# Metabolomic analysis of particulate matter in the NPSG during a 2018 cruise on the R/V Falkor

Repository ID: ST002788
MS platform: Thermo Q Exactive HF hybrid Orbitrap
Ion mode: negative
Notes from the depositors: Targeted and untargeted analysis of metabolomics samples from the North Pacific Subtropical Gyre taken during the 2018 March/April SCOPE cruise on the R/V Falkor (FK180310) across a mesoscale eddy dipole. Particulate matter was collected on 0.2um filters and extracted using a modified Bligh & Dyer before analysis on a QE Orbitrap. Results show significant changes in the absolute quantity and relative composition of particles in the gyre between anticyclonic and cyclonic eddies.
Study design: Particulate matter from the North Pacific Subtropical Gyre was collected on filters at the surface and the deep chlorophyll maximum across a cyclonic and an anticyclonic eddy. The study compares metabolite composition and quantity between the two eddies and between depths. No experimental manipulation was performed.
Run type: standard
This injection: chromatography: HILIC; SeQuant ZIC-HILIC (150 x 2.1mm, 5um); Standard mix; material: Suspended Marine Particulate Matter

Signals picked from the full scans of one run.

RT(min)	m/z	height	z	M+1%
12.20	65.997	2.7e5	-	-
12.20	125.035	1.6e5	-	-
12.20	61.005	1.6e5	-	-
12.20	198.078	1.5e5	-	-
12.20	105.935	1.4e5	-	-
12.20	173.082	1.2e5	-	-
12.22	68.013	5.0e5	-	-
12.22	136.051	4.3e5	-	-
12.22	61.027	3.1e5	-	-
12.22	61.036	2.6e5	-	-
12.22	60.947	2.0e5	-	-
12.22	60.974	1.8e5	-	-
12.22	158.007	1.2e5	-	-
12.23	190.974	7.1e5	-	-
12.23	103.998	3.5e5	-	-
12.23	121.040	1.7e5	-	-
12.23	162.066	1.6e5	-	-
12.23	111.019	1.6e5	-	-
12.23	97.040	1.4e5	-	-
12.23	96.056	1.1e5	-	-
12.25	174.940	1.9e5	-	-
12.26	129.091	1.9e5	-	-
12.26	346.872	1.7e5	-	-
12.26	156.942	1.2e5	-	-
12.28	61.009	1.8e5	-	-
12.30	60.957	2.2e5	-	-
12.30	215.074	1.7e5	-	-
12.31	208.949	1.1e5	-	-
12.34	134.981	7.4e5	-	-
12.34	191.975	3.2e5	-	-
12.34	116.927	1.7e5	-	-
12.36	159.067	8.0e5	-	-
12.36	150.066	7.1e5	-	-
12.36	171.067	6.5e5	-	-
12.36	123.055	6.3e5	-	-
12.36	81.045	6.2e5	-	-
12.36	124.051	5.6e5	-	-
12.36	187.062	5.0e5	-	-
12.36	110.035	4.8e5	-	-
12.36	138.066	4.6e5	-	-
12.36	98.024	3.9e5	-	-
12.36	173.046	3.8e5	-	-
12.36	161.046	3.6e5	-	-
12.36	111.055	3.5e5	-	-
12.36	137.035	2.9e5	-	-
12.36	203.093	2.8e5	-	-
12.36	201.077	2.3e5	-	-
12.36	185.082	1.9e5	-	-
12.36	114.019	1.6e5	-	-
12.36	110.043	1.4e5	-	-
12.36	219.087	1.2e5	-	-
12.39	227.277	1.9e5	-	-
12.40	60.980	1.9e5	-	-
12.40	61.004	1.8e5	-	-
12.40	146.024	1.3e5	-	-
12.42	61.017	5.3e5	-	-
12.42	61.027	2.7e5	-	-
12.42	105.959	1.2e5	-	-
12.43	105.045	5.7e5	-	-
12.43	60.967	4.4e5	-	-
12.43	256.947	1.6e5	-	-
12.43	105.935	1.3e5	-	-
12.45	148.961	7.4e5	-	-
12.45	206.952	3.8e5	-	-
12.45	66.009	2.9e5	-	-
12.45	95.979	1.1e5	-	-
12.45	141.000	1.0e5	-	-
12.46	136.978	1.3e5	-	-
12.48	134.035	6.7e5	-	-
12.48	65.997	4.3e5	-	-
12.48	90.009	3.7e5	-	-
12.48	99.019	2.0e5	-	-
12.48	166.061	1.3e5	-	-
12.49	60.016	1.2e5	-	-
12.51	135.982	1.3e5	-	-
12.52	60.975	1.4e5	-	-
12.56	157.051	4.4e5	-	-
12.56	133.051	3.3e5	-	-
12.57	61.027	2.4e5	-	-
12.57	259.119	1.7e5	-	-
12.57	96.056	1.3e5	-	-
12.57	213.149	1.1e5	-	-
12.57	152.046	1.0e5	-	-
12.60	410.564	1.7e5	-	-
12.62	97.040	2.6e5	-	-
12.62	149.962	1.2e5	-	-
12.63	134.981	7.4e5	-	-
12.63	61.036	2.2e5	-	-
12.63	60.974	1.8e5	-	-
12.65	133.984	7.1e5	-	-
12.66	125.035	2.0e5	-	-
12.68	165.019	2.7e5	-	-
12.69	135.982	1.2e5	-	-
12.69	219.087	1.0e5	-	-
12.71	71.013	2.0e5	-	-
12.71	215.092	1.4e5	-	-
12.74	115.003	6.4e5	-	-
12.75	61.017	5.8e5	-	-
12.75	82.029	4.9e5	-	-
12.75	96.008	1.2e5	-	-
12.77	60.974	1.8e5	-	-
12.77	134.046	1.1e5	-	-
12.78	125.899	1.3e5	-	-
12.80	60.869	6.1e5	-	-
12.83	61.027	2.6e5	-	-
12.86	60.978	1.0e5	-	-
12.87	135.982	1.0e5	-	-
12.89	60.869	5.7e5	-	-
12.89	259.023	4.6e5	-	-
12.89	84.008	1.3e5	-	-
12.89	226.054	1.3e5	-	-
12.89	156.942	1.1e5	-	-
12.90	136.051	4.8e5	-	-
12.90	157.051	4.3e5	-	-
12.90	201.077	1.4e5	-	-
12.92	256.947	1.4e5	-	-
12.92	311.898	1.4e5	-	-
12.93	130.040	5.6e5	-	-
12.93	80.964	4.9e5	-	-
12.93	134.071	1.8e5	-	-
12.93	80.916	1.3e5	-	-
12.93	133.059	1.1e5	-	-
12.95	149.962	1.2e5	-	-
12.96	66.009	3.3e5	-	-
12.96	111.019	1.6e5	-	-
12.96	289.130	1.2e5	-	-
12.98	60.957	2.8e5	-	-
12.98	125.035	1.6e5	-	-
12.99	96.969	3.3e5	-	-
13.01	403.556	1.8e5	-	-
13.01	150.959	1.3e5	-	-
13.01	263.912	1.2e5	-	-
13.01	94.963	1.1e5	-	-
13.03	60.974	1.6e5	-	-
13.03	259.119	1.1e5	-	-
13.06	105.045	5.1e5	-	-
13.06	92.024	4.9e5	-	-
13.06	134.035	4.7e5	-	-
13.06	82.029	4.7e5	-	-
13.06	130.040	4.4e5	-	-
13.06	65.013	4.3e5	-	-
13.06	159.067	3.2e5	-	-
13.06	147.067	2.7e5	-	-
13.06	99.019	1.8e5	-	-
13.06	164.046	1.6e5	-	-
13.06	96.056	1.5e5	-	-
13.06	74.024	1.2e5	-	-
13.06	150.030	1.1e5	-	-
13.07	68.013	5.2e5	-	-
13.10	60.869	5.8e5	-	-
13.10	254.698	2.7e5	-	-
13.10	146.024	1.1e5	-	-
13.10	125.899	1.0e5	-	-
13.12	61.027	2.9e5	-	-
13.15	134.981	6.5e5	-	-
13.16	482.103	2.5e5	-	-
13.16	60.974	1.5e5	-	-
13.16	80.916	1.4e5	-	-
13.18	208.950	1.4e5	-	-
13.19	61.009	1.7e5	-	-
13.19	61.005	1.6e5	-	-
13.21	100.984	2.0e5	-	-
13.21	311.085	1.3e5	-	-
13.22	219.088	1.3e5	-	-
13.22	80.011	1.0e5	-	-
13.24	157.051	7.9e5	-	-
13.24	130.040	7.6e5	-	-
13.24	120.056	7.5e5	-	-
13.24	105.045	7.3e5	-	-
13.24	118.040	7.3e5	-	-
13.24	171.067	7.2e5	-	-
13.24	134.035	6.9e5	-	-
13.24	61.001	6.7e5	-	-
13.24	159.067	5.5e5	-	-
13.24	163.062	5.2e5	-	-
13.24	175.062	4.6e5	-	-
13.24	147.067	4.6e5	-	-
13.24	186.078	3.9e5	-	-
13.24	189.078	3.7e5	-	-
13.24	90.009	3.6e5	-	-
13.24	146.071	3.1e5	-	-
13.24	198.078	2.9e5	-	-
13.24	187.062	2.7e5	-	-
13.24	160.051	2.7e5	-	-
13.24	146.035	2.6e5	-	-
13.24	121.040	2.6e5	-	-
13.24	161.046	2.5e5	-	-
13.24	89.013	2.5e5	-	-
13.24	93.008	2.4e5	-	-
13.24	119.024	2.4e5	-	-
13.24	138.066	2.3e5	-	-
13.24	185.082	2.3e5	-	-
13.24	227.275	2.0e5	-	-
13.24	228.089	1.9e5	-	-
13.24	215.093	1.9e5	-	-
13.24	135.055	1.9e5	-	-
13.24	184.062	1.8e5	-	-
13.24	201.078	1.8e5	-	-
13.24	439.097	1.5e5	-	-
13.24	165.077	1.1e5	-	-
13.25	133.051	6.1e5	-	-
13.25	136.051	6.0e5	-	-
13.25	122.035	5.7e5	-	-
13.25	150.066	5.4e5	-	-
13.25	162.067	4.0e5	-	-
13.25	123.055	4.0e5	-	-
13.25	107.024	3.7e5	-	-
13.25	173.046	3.5e5	-	-
13.25	177.077	3.4e5	-	-
13.25	172.062	3.3e5	-	-
13.25	173.082	2.9e5	-	-
13.25	149.046	2.8e5	-	-
13.25	116.024	2.7e5	-	-
13.25	190.073	2.7e5	-	-
13.25	133.040	2.5e5	-	-
13.25	60.947	2.2e5	-	-
13.25	216.089	2.2e5	-	-
13.25	174.067	2.1e5	-	-
13.25	225.089	1.7e5	-	-
13.25	183.067	1.6e5	-	-
13.25	150.030	1.6e5	-	-
13.25	164.046	1.5e5	-	-
13.25	346.872	1.3e5	-	-
13.25	108.056	1.2e5	-	-
13.25	123.019	1.2e5	-	-
13.25	135.030	1.2e5	-	-
13.25	217.073	1.1e5	-	-
13.27	105.935	1.4e5	-	-
13.28	124.051	2.5e5	-	-
13.28	125.035	2.0e5	-	-
13.28	166.061	1.6e5	-	-
13.28	94.029	1.3e5	-	-
13.28	160.062	1.0e5	-	-
13.30	156.942	1.7e5	-	-
13.31	111.019	2.3e5	-	-
13.31	256.947	1.1e5	-	-
13.31	135.982	1.1e5	-	-
13.31	103.039	1.0e5	-	-
13.33	60.870	5.8e5	-	-
13.36	60.982	7.9e5	-	-
13.39	65.997	4.3e5	-	-
13.39	110.035	2.8e5	-	-
13.39	202.073	1.4e5	-	-
13.39	166.054	1.4e5	-	-
13.39	161.082	1.4e5	-	-
13.39	139.050	1.3e5	-	-
13.39	348.870	1.0e5	-	-
13.40	65.013	6.6e5	-	-
13.40	92.024	6.1e5	-	-
13.40	68.013	5.9e5	-	-
13.40	66.009	5.3e5	-	-
13.40	82.029	5.0e5	-	-
13.40	81.045	4.9e5	-	-
13.40	82.040	3.4e5	-	-
13.40	96.008	1.8e5	-	-
13.40	99.019	1.5e5	-	-
13.40	152.046	1.4e5	-	-
13.40	74.024	1.4e5	-	-
13.40	367.036	1.3e5	-	-
13.40	104.024	1.1e5	-	-
13.40	203.093	1.1e5	-	-
13.42	61.017	4.0e5	-	-
13.42	425.081	1.9e5	-	-
13.42	191.057	1.2e5	-	-
13.42	207.953	1.2e5	-	-
13.44	220.179	2.2e5	-	-
13.47	143.070	1.8e5	-	-
13.47	560.876	1.0e5	-	-
13.48	208.950	1.0e5	-	-
13.50	160.051	1.5e5	-	-
13.51	61.017	3.5e5	-	-
13.51	60.016	1.3e5	-	-
13.51	61.005	1.2e5	-	-
13.53	60.967	4.7e5	-	-
13.54	259.023	5.5e5	-	-
13.56	198.078	1.4e5	-	-
13.56	99.044	1.4e5	-	-
13.57	148.051	5.6e5	-	-
13.57	201.077	1.4e5	-	-
13.57	164.046	1.1e5	-	-
13.59	171.991	2.7e5	-	-
13.62	60.979	1.9e5	-	-
13.62	223.046	1.7e5	-	-
13.63	60.870	5.2e5	-	-
13.63	61.017	4.9e5	-	-
13.63	98.024	3.3e5	-	-
13.63	149.962	1.5e5	-	-
13.63	99.019	1.5e5	-	-
13.65	60.974	1.4e5	-	-
13.65	215.093	1.1e5	-	-
13.66	124.980	1.2e5	-	-
13.71	61.027	2.1e5	-	-
13.71	127.039	1.5e5	-	-
13.71	259.119	1.1e5	-	-
13.72	105.959	1.1e5	-	-
13.74	150.959	1.6e5	-	-
13.74	146.024	1.1e5	-	-
13.75	149.008	2.2e5	-	-
13.77	120.056	6.7e5	-	-
13.77	134.035	6.7e5	-	-
13.77	121.051	6.3e5	-	-
13.77	119.024	2.2e5	-	-
13.77	560.876	1.4e5	-	-
13.77	135.970	1.3e5	-	-
13.80	61.027	2.5e5	-	-
13.80	210.908	2.3e5	-	-
13.85	130.040	7.3e5	-	-
13.85	171.067	6.8e5	-	-
13.85	60.967	4.6e5	-	-
13.85	87.044	3.1e5	-	-
13.85	60.957	2.2e5	-	-
13.88	118.040	7.9e5	-	-
13.88	95.983	7.3e5	-	-
13.88	157.051	6.1e5	-	-
13.88	90.009	5.4e5	-	-
13.88	318.857	5.3e5	-	-
13.88	317.861	5.3e5	-	-
13.88	96.909	4.8e5	-	-
13.88	534.766	4.7e5	-	-
13.88	533.770	4.5e5	-	-
13.88	172.062	2.7e5	-	-
13.88	143.107	2.7e5	-	-
13.88	272.855	2.4e5	-	-
13.89	136.051	6.5e5	-	-
13.89	195.931	4.7e5	-	-
13.89	81.952	3.3e5	-	-
13.89	510.800	3.1e5	-	-
13.91	120.056	8.1e5	-	-
13.91	65.997	6.4e5	-	-
13.91	82.040	6.4e5	-	-
13.91	82.029	6.3e5	-	-
13.91	108.019	6.1e5	-	-
13.91	163.062	6.0e5	-	-
13.91	123.055	5.9e5	-	-
13.91	133.051	5.5e5	-	-
13.91	93.008	5.4e5	-	-
13.91	150.066	5.1e5	-	-
13.91	95.024	5.0e5	-	-
13.91	162.067	4.7e5	-	-
13.91	110.035	4.7e5	-	-
13.91	175.062	4.5e5	-	-
13.91	227.278	4.4e5	-	-
13.91	147.067	4.0e5	-	-
13.91	177.077	3.3e5	-	-
13.91	218.905	3.2e5	-	-
13.91	121.040	3.1e5	-	-
13.91	86.024	3.1e5	-	-
13.91	146.035	3.1e5	-	-
13.91	60.947	2.6e5	-	-
13.91	160.051	2.4e5	-	-
13.91	338.831	2.2e5	-	-
13.92	336.834	6.3e5	-	-
13.94	60.869	6.6e5	-	-
13.94	434.801	6.4e5	-	-
13.94	434.815	4.4e5	-	-
13.94	292.895	3.8e5	-	-
13.94	100.959	3.8e5	-	-
13.94	436.798	3.3e5	-	-
13.94	198.919	2.9e5	-	-
13.95	332.838	5.0e5	-	-
13.95	96.888	4.2e5	-	-
13.95	186.078	3.8e5	-	-
13.95	60.956	3.4e5	-	-
13.97	95.951	5.2e5	-	-
13.97	117.018	3.6e5	-	-
13.97	61.036	3.4e5	-	-
13.97	97.047	3.4e5	-	-
13.98	96.909	4.0e5	-	-
13.98	96.924	2.2e5	-	-
14.00	256.877	4.9e5	-	-
14.00	121.028	2.5e5	-	-
14.01	414.829	2.8e5	-	-
14.03	199.170	2.3e5	-	-
14.03	337.835	2.2e5	-	-
14.03	274.888	2.0e5	-	-
14.04	61.115	8.0e5	-	-
14.04	210.908	2.3e5	-	-
14.04	336.846	2.0e5	-	-
14.06	60.870	7.3e5	-	-
14.06	283.264	4.3e5	-	-
14.06	436.798	3.3e5	-	-
14.09	238.879	2.2e5	-	-
14.10	149.994	1.6e5	-	-
14.12	191.019	2.3e5	-	-
14.13	176.932	2.2e5	-	-
14.13	258.874	2.0e5	-	-
14.13	249.970	1.8e5	-	-
14.13	96.889	1.7e5	-	-
14.15	131.035	7.6e5	-	-
14.15	121.051	7.4e5	-	-
14.15	81.045	7.3e5	-	-
14.15	163.062	7.0e5	-	-
14.15	82.040	6.6e5	-	-
14.15	111.055	6.5e5	-	-
14.15	65.997	6.5e5	-	-
14.15	108.019	6.4e5	-	-
14.15	124.051	6.3e5	-	-
14.15	150.066	6.2e5	-	-
14.15	123.055	6.0e5	-	-
14.15	95.024	5.5e5	-	-
